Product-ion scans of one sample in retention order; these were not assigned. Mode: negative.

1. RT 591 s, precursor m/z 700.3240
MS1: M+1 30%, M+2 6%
      Peak        m/z   Relative
         1   312.2915      10000
         2   313.2932       2190
         3   456.2706       1382
         4   476.2540        696
         5   476.2748       2321
         6   496.2838       1322
         7   517.2881        726
         8   540.2679        918
         9   641.5718       4077
        10   642.5806       1272

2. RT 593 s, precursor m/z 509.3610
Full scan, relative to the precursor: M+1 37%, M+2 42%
      Peak        m/z   Relative
         1   509.2646      10000

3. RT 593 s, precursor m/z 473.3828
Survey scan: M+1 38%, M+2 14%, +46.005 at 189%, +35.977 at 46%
      Peak        m/z   Relative
         1   219.0894       2184
         2   266.1259       1532
         3   457.3515       2490
         4   473.3855      10000

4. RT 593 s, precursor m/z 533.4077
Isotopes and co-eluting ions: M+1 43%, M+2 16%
      Peak        m/z   Relative
         1   126.9051        256
         2   219.0858        256
         3   457.3540        366
         4   473.3859      10000
         5   474.3878       3049
         6   475.3673        311
         7   475.3873        867

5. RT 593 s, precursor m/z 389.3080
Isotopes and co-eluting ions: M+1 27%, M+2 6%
      Peak        m/z   Relative
         1   126.9043       4939
         2   329.2889      10000
         3   389.3116       5059

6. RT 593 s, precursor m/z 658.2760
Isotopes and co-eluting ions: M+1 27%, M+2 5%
      Peak        m/z   Relative
         1   312.2898      10000
         2   408.2116       5278
         3   611.3245       6113

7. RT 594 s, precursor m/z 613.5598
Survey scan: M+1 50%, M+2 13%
      Peak        m/z   Relative
         1   283.2645      10000
         2   284.2664       1536

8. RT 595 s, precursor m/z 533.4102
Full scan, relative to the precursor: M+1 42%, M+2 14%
      Peak        m/z   Relative
         1   387.2685        311
         2   473.3849      10000
         3   473.4464        216
         4   474.3882       3552
         5   475.3838        893

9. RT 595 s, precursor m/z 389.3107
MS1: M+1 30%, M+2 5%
      Peak        m/z   Relative
         1   329.2899      10000

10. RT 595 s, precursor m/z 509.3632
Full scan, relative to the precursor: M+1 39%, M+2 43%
      Peak        m/z   Relative
         1   509.2618      10000

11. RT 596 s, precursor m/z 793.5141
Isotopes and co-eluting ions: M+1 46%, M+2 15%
      Peak        m/z   Relative
         1   793.5148      10000

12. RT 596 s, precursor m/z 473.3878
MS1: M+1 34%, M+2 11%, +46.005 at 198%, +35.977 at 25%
      Peak        m/z   Relative
         1   457.3531       3445
         2   473.3901      10000

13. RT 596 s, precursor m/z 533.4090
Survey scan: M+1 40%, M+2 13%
      Peak        m/z   Relative
         1   161.0988        201
         2   219.0908        445
         3   327.2711        201
         4   472.9486        244
         5   473.3857      10000
         6   474.3874       3389
         7   475.3835       1155

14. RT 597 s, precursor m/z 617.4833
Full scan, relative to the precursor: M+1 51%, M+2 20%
      Peak        m/z   Relative
         1   283.2641       6104
         2   284.2690       4412
         3   285.2706       4265
         4   363.1832       9668
         5   364.1864       4302
         6   531.3758       8491
         7   532.3743       3970
         8   601.4517      10000
         9   602.4590       3860
        10   617.4871       3677

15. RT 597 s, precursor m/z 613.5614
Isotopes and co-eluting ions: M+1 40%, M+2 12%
      Peak        m/z   Relative
         1   281.2501        291
         2   283.2645      10000
         3   284.2687       1489
         4   535.3436        201

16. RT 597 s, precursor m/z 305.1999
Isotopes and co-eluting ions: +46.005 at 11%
      Peak        m/z   Relative
         1   219.0872      10000
         2   289.1656       2098

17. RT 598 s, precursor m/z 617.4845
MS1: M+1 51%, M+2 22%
      Peak        m/z   Relative
         1   283.2648       4021
         2   284.2691       1907
         3   363.1859       8608
         4   364.1869       2913
         5   531.3696       6445
         6   532.3763       3196
         7   601.4271       1598
         8   601.4506      10000
         9   602.4525       3066
        10   617.4866       3633

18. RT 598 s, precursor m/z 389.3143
      Peak        m/z   Relative
         1   329.2871      10000
         2   330.2853       7637

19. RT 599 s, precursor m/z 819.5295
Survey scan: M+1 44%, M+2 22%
      Peak        m/z   Relative
         1   126.9043       1093
         2   819.5319      10000

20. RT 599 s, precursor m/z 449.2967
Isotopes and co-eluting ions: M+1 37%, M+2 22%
      Peak        m/z   Relative
         1   124.9229       1173
         2   363.1855      10000
         3   364.1884       5308
         4   433.2641       9321
         5   434.2588       1450

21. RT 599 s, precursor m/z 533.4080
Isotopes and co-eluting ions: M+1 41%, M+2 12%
      Peak        m/z   Relative
         1   126.9075        314
         2   219.0895        206
         3   473.3844      10000
         4   474.3880       3806
         5   475.3858       1088
         6   476.3909        201

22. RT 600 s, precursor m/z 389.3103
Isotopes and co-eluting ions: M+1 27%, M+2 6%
      Peak        m/z   Relative
         1   329.2829      10000

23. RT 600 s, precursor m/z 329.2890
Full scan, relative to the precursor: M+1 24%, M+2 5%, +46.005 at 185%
      Peak        m/z   Relative
         1   283.2649       3508
         2   284.2657       1184
         3   311.2786        787
         4   312.2799        493
         5   329.2881      10000

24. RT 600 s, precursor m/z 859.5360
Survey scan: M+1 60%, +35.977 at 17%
      Peak        m/z   Relative
         1   116.9285       4167
         2   126.9059       4221
         3   859.5422      10000

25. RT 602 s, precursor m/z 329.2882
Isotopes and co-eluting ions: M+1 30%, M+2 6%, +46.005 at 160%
      Peak        m/z   Relative
         1   283.2654       2308
         2   284.2701        798
         3   311.2777        501
         4   313.2570        897
         5   329.2884      10000

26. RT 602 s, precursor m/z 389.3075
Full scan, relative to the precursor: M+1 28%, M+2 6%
      Peak        m/z   Relative
         1   329.2895      10000

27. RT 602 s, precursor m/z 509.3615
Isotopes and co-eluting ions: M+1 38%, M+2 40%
      Peak        m/z   Relative
         1   509.2605      10000

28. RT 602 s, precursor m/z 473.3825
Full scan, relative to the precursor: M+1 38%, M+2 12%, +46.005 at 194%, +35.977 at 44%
      Peak        m/z   Relative
         1   457.3470       2155
         2   473.3845      10000

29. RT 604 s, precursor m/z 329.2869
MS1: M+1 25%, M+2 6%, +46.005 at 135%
      Peak        m/z   Relative
         1   283.2473        327
         2   283.2625        899
         3   284.2692        501
         4   311.2774       1155
         5   312.2768        213
         6   313.2561        746
         7   329.2878      10000

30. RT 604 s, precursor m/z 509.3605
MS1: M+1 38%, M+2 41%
      Peak        m/z   Relative
         1   282.9974      10000

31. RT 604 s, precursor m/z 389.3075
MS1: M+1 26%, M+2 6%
      Peak        m/z   Relative
         1   329.2870      10000

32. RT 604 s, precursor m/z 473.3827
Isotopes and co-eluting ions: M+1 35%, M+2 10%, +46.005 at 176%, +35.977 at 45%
      Peak        m/z   Relative
         1   473.3831      10000

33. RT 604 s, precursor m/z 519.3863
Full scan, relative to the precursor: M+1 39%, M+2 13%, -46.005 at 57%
      Peak        m/z   Relative
         1   161.1032        587
         2   473.3819      10000
         3   474.3859       3921

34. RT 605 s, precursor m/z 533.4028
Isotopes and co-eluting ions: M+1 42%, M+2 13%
      Peak        m/z   Relative
         1   126.9040        481
         2   219.0891        426
         3   473.3849      10000
         4   474.3601        240
         5   474.3865       4021
         6   475.3872       1169

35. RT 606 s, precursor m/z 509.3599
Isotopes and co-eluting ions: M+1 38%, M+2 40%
      Peak        m/z   Relative
         1   284.9940      10000

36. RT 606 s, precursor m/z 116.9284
      Peak        m/z   Relative
         1   116.9284      10000

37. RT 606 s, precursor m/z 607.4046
      Peak        m/z   Relative
         1   126.9058       4905
         2   389.2344       5850
         3   607.3984      10000

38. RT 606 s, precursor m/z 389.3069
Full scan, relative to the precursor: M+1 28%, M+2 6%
      Peak        m/z   Relative
         1   329.2877      10000

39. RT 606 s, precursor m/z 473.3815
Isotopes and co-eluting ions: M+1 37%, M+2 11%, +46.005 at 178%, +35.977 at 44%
      Peak        m/z   Relative
         1   221.0772        997
         2   473.3846      10000

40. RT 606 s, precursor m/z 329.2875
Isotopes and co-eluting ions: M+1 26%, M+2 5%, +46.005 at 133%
      Peak        m/z   Relative
         1   283.2644        608
         2   284.2679        392
         3   311.2763       1144
         4   312.2743        536
         5   313.2545        314
         6   314.2595        432
         7   329.2883      10000

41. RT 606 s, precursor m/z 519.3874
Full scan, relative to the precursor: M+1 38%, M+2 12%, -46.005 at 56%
      Peak        m/z   Relative
         1   205.0849        795
         2   473.3859      10000
         3   474.3845       4602
         4   475.3799        887

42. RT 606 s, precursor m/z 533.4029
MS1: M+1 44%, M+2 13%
      Peak        m/z   Relative
         1   126.9056        407
         2   473.3423        204
         3   473.3840      10000
         4   474.3861       3386
         5   475.3871        673

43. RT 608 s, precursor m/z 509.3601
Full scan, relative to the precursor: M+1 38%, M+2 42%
      Peak        m/z   Relative
         1   363.1828      10000
         2   433.2636       7969

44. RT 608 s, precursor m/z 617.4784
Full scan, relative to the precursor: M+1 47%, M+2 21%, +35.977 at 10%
      Peak        m/z   Relative
         1   363.1866      10000
         2   364.1852       2761
         3   365.1862       1573
         4   531.3685       7446
         5   532.3716       3252
         6   533.3729       2412
         7   601.4486       8076
         8   602.4529       3882
         9   603.4478       1958

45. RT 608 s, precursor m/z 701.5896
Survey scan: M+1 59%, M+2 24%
      Peak        m/z   Relative
         1   227.2020        396
         2   312.2897       2974
         3   313.2987        436
         4   367.3568        694
         5   368.3581        555
         6   641.5706      10000
         7   642.5761       4192
         8   643.5400        416
         9   643.5727       1169

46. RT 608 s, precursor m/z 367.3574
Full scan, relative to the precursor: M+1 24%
      Peak        m/z   Relative
         1   367.3207        153
         2   367.3576      10000
         3   367.3870        132

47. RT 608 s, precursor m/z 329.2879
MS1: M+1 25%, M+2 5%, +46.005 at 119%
      Peak        m/z   Relative
         1   236.1070        289
         2   283.2626        933
         3   284.2663        644
         4   311.2799        825
         5   313.2568        698
         6   329.2874      10000

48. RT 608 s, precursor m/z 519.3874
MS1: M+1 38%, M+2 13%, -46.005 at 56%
      Peak        m/z   Relative
         1   298.1433        499
         2   387.2689        607
         3   457.3541        567
         4   473.3830      10000
         5   474.3877       3103

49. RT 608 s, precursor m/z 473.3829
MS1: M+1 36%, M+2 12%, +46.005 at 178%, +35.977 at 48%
      Peak        m/z   Relative
         1   219.0803       1487
         2   219.0897       1282
         3   220.0874        974
         4   457.3517       1974
         5   473.3854      10000

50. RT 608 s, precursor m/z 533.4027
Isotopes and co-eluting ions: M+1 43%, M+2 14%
      Peak        m/z   Relative
         1   469.3299        234
         2   473.3848      10000
         3   474.3871       3950
         4   475.3882       1010

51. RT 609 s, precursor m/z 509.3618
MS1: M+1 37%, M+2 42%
      Peak        m/z   Relative
         1   126.9033      10000
         2   363.1859       6380

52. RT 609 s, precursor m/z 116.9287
      Peak        m/z   Relative
         1   100.9270       2927
         2   116.9284      10000

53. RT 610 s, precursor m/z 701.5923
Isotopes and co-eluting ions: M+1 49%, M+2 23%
      Peak        m/z   Relative
         1   126.9059        799
         2   312.2921       3633
         3   313.2950        850
         4   329.2849        619
         5   367.3571       1031
         6   496.2789        799
         7   641.5728      10000
         8   642.5762       5439
         9   643.5634       1224
        10   643.5803       1147

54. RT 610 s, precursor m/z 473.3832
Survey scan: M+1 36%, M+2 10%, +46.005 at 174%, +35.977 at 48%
      Peak        m/z   Relative
         1   457.3509       1205
         2   473.3844      10000

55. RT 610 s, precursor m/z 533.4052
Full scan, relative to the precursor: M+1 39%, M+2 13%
      Peak        m/z   Relative
         1   126.9039        378
         2   161.1010        241
         3   219.0883        285
         4   473.3848      10000
         5   474.3871       3948
         6   475.3856       1116

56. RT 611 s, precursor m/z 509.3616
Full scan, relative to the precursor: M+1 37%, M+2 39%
      Peak        m/z   Relative
         1   126.9065       4404
         2   418.2865       5596
         3   433.2574      10000

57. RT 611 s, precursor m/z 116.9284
      Peak        m/z   Relative
         1   100.9260       2197
         2   116.9276      10000

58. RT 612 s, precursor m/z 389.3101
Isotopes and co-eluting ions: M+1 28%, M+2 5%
      Peak        m/z   Relative
         1   329.2881      10000

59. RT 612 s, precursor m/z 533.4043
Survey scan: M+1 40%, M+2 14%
      Peak        m/z   Relative
         1   126.9030        359
         2   219.0908        204
         3   473.3841      10000
         4   474.3867       3340
         5   475.3820        627
         6   475.3934        475

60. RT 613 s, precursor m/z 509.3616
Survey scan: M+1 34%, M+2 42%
      Peak        m/z   Relative
         1   364.1855       8398
         2   433.2567      10000

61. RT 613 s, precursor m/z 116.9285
      Peak        m/z   Relative
         1   116.9281      10000

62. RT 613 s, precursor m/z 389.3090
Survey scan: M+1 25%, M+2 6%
      Peak        m/z   Relative
         1   329.2757       2947
         2   329.2878      10000
         3   389.3076       3333

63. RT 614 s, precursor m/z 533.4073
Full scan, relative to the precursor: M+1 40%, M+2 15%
      Peak        m/z   Relative
         1   126.9040        570
         2   367.3548        221
         3   473.3456        260
         4   473.3835      10000
         5   474.3458        213
         6   474.3852       3906
         7   475.3854        795

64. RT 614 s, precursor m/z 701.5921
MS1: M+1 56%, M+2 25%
      Peak        m/z   Relative
         1   312.2913       1683
         2   368.3633        941
         3   497.2905        421
         4   641.5724      10000
         5   642.5773       4407
         6   643.5753       1605
         7   644.1149        421

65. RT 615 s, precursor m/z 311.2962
      Peak        m/z   Relative
         1   311.2981      10000

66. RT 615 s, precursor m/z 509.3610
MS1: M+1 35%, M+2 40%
      Peak        m/z   Relative
         1   364.1940      10000

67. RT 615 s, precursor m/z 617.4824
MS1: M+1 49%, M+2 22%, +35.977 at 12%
      Peak        m/z   Relative
         1   269.2481       1261
         2   283.2647       1960
         3   363.1852      10000
         4   364.1834       2465
         5   365.1852       1372
         6   531.3692       5352
         7   532.3792       3530
         8   601.4522       7534
         9   602.4541       3501
        10   617.4789       3220

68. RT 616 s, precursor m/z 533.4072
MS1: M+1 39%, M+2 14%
      Peak        m/z   Relative
         1   126.9052        368
         2   457.3558        200
         3   473.3839      10000
         4   474.3853       4917
         5   474.4228        207
         6   475.3874        854

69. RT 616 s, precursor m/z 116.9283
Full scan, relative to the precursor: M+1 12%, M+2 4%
      Peak        m/z   Relative
         1   100.9246       4402
         2   116.9289      10000

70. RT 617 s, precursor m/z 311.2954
      Peak        m/z   Relative
         1   311.2973      10000

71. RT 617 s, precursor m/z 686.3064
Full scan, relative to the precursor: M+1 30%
      Peak        m/z   Relative
         1   312.2945       1425
         2   343.0104       1182
         3   353.3413       1364
         4   625.3372       1212
         5   641.5737      10000
         6   642.5648       1333
         7   642.5706       1273

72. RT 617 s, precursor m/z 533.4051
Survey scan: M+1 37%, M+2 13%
      Peak        m/z   Relative
         1   387.2741        264
         2   473.3856      10000
         3   474.3868       4131
         4   475.3845        684

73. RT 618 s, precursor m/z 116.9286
      Peak        m/z   Relative
         1   100.9256      10000
         2   116.9284       7178

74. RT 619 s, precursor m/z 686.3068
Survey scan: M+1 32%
      Peak        m/z   Relative
         1   312.2925       7529
         2   436.2691       2832
         3   476.2804       2289
         4   641.5657      10000
         5   642.5794       5420

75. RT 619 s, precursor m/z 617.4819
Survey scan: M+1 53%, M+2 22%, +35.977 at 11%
      Peak        m/z   Relative
         1   363.1852       9712
         2   364.1846       2844
         3   531.3522       1888
         4   531.3743      10000
         5   532.3673       2245
         6   533.3757       2333
         7   601.4518       9312
         8   602.4545       3667
         9   603.4552       2644
        10   617.4755       1888

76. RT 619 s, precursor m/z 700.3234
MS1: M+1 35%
      Peak        m/z   Relative
         1   312.2903       5220
         2   313.2927       1024
         3   367.3574       1707
         4   368.3641       1042
         5   456.2729        793
         6   476.2765        637
         7   496.2798        756
         8   516.2892        793
         9   641.5725      10000
        10   642.5714       3433

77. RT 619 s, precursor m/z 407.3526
      Peak        m/z   Relative
         1   389.2559       4600
         2   407.3531      10000

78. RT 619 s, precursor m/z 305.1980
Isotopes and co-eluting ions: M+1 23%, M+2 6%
      Peak        m/z   Relative
         1   145.0705       2108
         2   203.0606       1863
         3   219.0853      10000
         4   289.1656       8384
         5   290.1701       2157
         6   305.1966       7744

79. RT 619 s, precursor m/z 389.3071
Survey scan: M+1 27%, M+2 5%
      Peak        m/z   Relative
         1   329.2846       4961
         2   389.3055      10000

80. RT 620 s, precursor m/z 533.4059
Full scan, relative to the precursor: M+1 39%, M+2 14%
      Peak        m/z   Relative
         1   473.3847      10000
         2   474.3867       3928
         3   475.3845        775

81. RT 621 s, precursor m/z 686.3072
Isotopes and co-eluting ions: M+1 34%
      Peak        m/z   Relative
         1   312.2864       3157
         2   313.2961       1727
         3   516.2870       1395
         4   641.5782      10000
         5   642.5751       3091

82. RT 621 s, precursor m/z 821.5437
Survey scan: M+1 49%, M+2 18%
      Peak        m/z   Relative
         1   126.9040       1470
         2   225.0069        591
         3   266.8189        605
         4   821.5484      10000

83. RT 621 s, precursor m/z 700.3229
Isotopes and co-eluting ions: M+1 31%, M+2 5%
      Peak        m/z   Relative
         1   284.9966        479
         2   312.2913       5815
         3   313.2918        912
         4   367.3535        668
         5   368.3655        922
         6   456.2669       1174
         7   496.2785        696
         8   516.2879        696
         9   641.5715      10000
        10   642.5770       3650

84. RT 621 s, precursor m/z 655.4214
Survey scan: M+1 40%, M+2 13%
      Peak        m/z   Relative
         1   277.1826       4609
         2   437.2513       3760
         3   655.4180      10000

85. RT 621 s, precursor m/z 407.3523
      Peak        m/z   Relative
         1   389.2552       8193
         2   390.2573       4443
         3   407.3536      10000

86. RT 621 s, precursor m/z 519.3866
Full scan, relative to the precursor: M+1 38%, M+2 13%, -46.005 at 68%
      Peak        m/z   Relative
         1   473.3855      10000
         2   474.3875       4490
         3   475.3789        591

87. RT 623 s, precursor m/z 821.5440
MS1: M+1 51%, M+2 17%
      Peak        m/z   Relative
         1   126.9053       1742
         2   255.2368        628
         3   301.2153        659
         4   819.5236       1005
         5   821.5452      10000

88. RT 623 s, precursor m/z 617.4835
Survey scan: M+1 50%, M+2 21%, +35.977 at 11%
      Peak        m/z   Relative
         1   363.1852       7368
         2   364.1876       1071
         3   365.1857        690
         4   531.3730       5298
         5   532.3735       3213
         6   533.3737       1434
         7   601.4519      10000
         8   602.4555       3340
         9   603.4437        962
        10   617.4804       5698

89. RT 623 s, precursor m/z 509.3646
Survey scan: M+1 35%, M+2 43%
      Peak        m/z   Relative
         1   363.1864      10000
         2   433.2646       3704

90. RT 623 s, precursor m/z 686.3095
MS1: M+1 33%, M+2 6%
      Peak        m/z   Relative
         1   312.2884       5679
         2   516.2887       2140
         3   641.5719      10000
         4   642.5748       5239

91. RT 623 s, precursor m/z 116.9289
      Peak        m/z   Relative
         1   100.9258       4458
         2   116.9287      10000

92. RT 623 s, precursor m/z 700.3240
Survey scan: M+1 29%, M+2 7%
      Peak        m/z   Relative
         1   312.2906       3794
         2   325.0031        448
         3   367.3601        517
         4   426.2768        698
         5   436.2661        448
         6   456.2705       1190
         7   476.2778        742
         8   496.2820        742
         9   641.5717      10000
        10   642.5746       3096

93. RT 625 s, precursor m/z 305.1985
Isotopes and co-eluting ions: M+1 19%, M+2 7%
      Peak        m/z   Relative
         1   126.9051       1357
         2   219.0883      10000
         3   289.1667       5464
         4   290.1720       1458
         5   305.1971       4304

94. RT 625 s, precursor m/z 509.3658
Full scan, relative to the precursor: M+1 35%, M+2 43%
      Peak        m/z   Relative
         1   363.1867      10000
         2   433.2661       5942

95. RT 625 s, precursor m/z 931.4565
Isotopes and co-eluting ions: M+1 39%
      Peak        m/z   Relative
         1   126.9049      10000
         2   367.3582        501
         3   548.4551        501
         4   803.5298       1299
         5   804.5336        569
         6   931.4502       1663

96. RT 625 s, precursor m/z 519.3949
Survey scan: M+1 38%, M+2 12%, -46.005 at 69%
      Peak        m/z   Relative
         1   161.1009        952
         2   473.3852      10000
         3   474.3856       2830
         4   475.3911        754

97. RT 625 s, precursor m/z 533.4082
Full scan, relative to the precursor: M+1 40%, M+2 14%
      Peak        m/z   Relative
         1   219.0874        220
         2   473.3853      10000
         3   474.3860       3660
         4   475.3858        667

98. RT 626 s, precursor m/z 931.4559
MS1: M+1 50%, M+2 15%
      Peak        m/z   Relative
         1   126.9043      10000
         2   329.2885        442
         3   803.5383       1348
         4   804.5510       1450
         5   805.5506        442
         6   931.4579       3364

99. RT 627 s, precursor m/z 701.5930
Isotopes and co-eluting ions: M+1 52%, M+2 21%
      Peak        m/z   Relative
         1   227.2022        475
         2   304.9908        386
         3   312.2901       2317
         4   313.2950        845
         5   476.2724        684
         6   496.2794        394
         7   516.2907        797
         8   641.5723      10000
         9   642.5735       4458
        10   643.5745       1126

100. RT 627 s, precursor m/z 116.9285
      Peak        m/z   Relative
         1   100.9257       7251
         2   116.9282      10000

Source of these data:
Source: Asparagopsis taxiformis
Acquired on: Bruker timsTOF
Study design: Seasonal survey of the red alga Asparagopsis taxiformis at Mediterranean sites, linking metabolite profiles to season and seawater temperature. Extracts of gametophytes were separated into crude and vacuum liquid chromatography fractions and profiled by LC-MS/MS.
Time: Fall
Material: gametophyte thalli
Sampling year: 2021
Sample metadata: chromatography: Reversed phase; Phenomenex Kinetex C18 (50 x 2.1mm,1.7um); site: Rosh Hanikra
Title: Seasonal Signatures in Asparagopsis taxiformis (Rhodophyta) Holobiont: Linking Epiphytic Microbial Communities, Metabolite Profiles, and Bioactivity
